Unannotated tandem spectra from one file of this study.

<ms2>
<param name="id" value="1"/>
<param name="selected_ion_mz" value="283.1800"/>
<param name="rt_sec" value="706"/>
<mass_to_charge>283.178 265.164 249.139 238.162 235.128 222.122 210.104 182.065 170.084 169.082 159.093 158.098 157.083 156.076 144.072 140.101 117.072 115.052</mass_to_charge>
<abundance>100 46 9 12 13 19 11 7 9 8 10 17 16 19 10 19 9 11</abundance>
</ms2>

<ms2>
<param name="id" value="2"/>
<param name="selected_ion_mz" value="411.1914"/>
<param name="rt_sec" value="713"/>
<mass_to_charge>411.191</mass_to_charge>
<abundance>100</abundance>
</ms2>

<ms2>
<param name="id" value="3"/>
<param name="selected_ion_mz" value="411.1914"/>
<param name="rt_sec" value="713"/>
<mass_to_charge>384.160 368.167 351.132 335.173 307.130 290.088 282.120 281.127 280.117 253.097 248.091 245.107 238.082 221.112 220.092 188.064 165.100 130.067</mass_to_charge>
<abundance>23 29 45 29 57 20 24 100 21 29 25 25 42 71 21 31 52 27</abundance>
</ms2>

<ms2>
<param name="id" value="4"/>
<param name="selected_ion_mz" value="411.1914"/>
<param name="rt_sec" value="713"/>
<mass_to_charge>393.167 379.156 308.114 307.101 296.151 281.127 264.120 263.114 248.094 234.104 228.061 221.096 208.112 204.083 192.064 168.092 159.086 122.099</mass_to_charge>
<abundance>26 27 32 49 23 100 24 71 42 45 42 70 39 55 54 49 32 34</abundance>
</ms2>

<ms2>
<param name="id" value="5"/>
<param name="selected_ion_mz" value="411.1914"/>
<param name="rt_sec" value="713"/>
<mass_to_charge>411.194 395.181 351.124 335.126 309.100 307.105 292.114 276.095 238.084 227.099 218.099 208.068 206.087 204.085 150.089 144.075 122.096 110.096</mass_to_charge>
<abundance>100 11 20 12 14 25 17 13 14 17 10 11 11 10 18 16 22 31</abundance>
</ms2>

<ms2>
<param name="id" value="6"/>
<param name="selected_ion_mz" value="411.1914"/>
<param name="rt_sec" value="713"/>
<mass_to_charge>380.163 379.161 352.132 351.145 325.159 308.199 293.146 291.151 280.123 277.131 236.104 204.093 191.090 174.090 168.078 167.072 144.080 122.097</mass_to_charge>
<abundance>24 100 27 39 25 19 28 19 24 44 38 25 27 21 21 29 24 49</abundance>
</ms2>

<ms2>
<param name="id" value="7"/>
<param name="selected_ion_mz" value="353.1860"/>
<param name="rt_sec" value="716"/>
<mass_to_charge>353.186 349.190 347.194 346.195 345.198</mass_to_charge>
<abundance>100 1 1 1 1</abundance>
</ms2>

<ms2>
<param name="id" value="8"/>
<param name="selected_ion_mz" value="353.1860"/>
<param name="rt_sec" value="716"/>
<mass_to_charge>339.159 325.154 265.103 264.138 234.124 231.097 225.131 180.075 172.068 166.085 158.096 157.082 144.082 143.071 129.068 128.065 124.113 120.077</mass_to_charge>
<abundance>40 30 22 27 56 20 26 23 26 100 38 19 88 51 20 35 33 34</abundance>
</ms2>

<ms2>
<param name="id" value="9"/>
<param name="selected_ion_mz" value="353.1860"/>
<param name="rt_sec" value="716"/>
<mass_to_charge>337.195 323.187 309.160 283.147 282.173 236.108 224.111 208.105 207.096 191.054 182.094 180.095 168.082 166.086 144.079 140.110 108.079 103.050</mass_to_charge>
<abundance>25 27 31 23 23 50 22 43 26 26 26 31 30 88 54 23 100 23</abundance>
</ms2>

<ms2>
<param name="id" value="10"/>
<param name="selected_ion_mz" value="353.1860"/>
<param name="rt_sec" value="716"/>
<mass_to_charge>353.187 321.157 313.153 262.118 246.125 236.116 235.089 221.108 207.102 170.094 168.096 166.084 161.046 156.076 151.100 147.102 144.078 130.066</mass_to_charge>
<abundance>28 38 52 53 32 46 66 40 36 39 37 100 58 28 49 59 83 54</abundance>
</ms2>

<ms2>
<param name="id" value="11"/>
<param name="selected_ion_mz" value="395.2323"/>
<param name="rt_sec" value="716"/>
<mass_to_charge>395.232 393.236</mass_to_charge>
<abundance>100 14</abundance>
</ms2>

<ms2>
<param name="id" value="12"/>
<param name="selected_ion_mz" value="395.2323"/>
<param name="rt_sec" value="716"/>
<mass_to_charge>395.238 355.205 338.188 337.194 323.189 306.175 305.163 277.162 268.145 231.096 222.127 204.081 170.078 148.074 130.065 124.107 124.079 106.063</mass_to_charge>
<abundance>24 30 26 21 24 22 100 22 22 23 21 27 37 40 24 19 24 17</abundance>
</ms2>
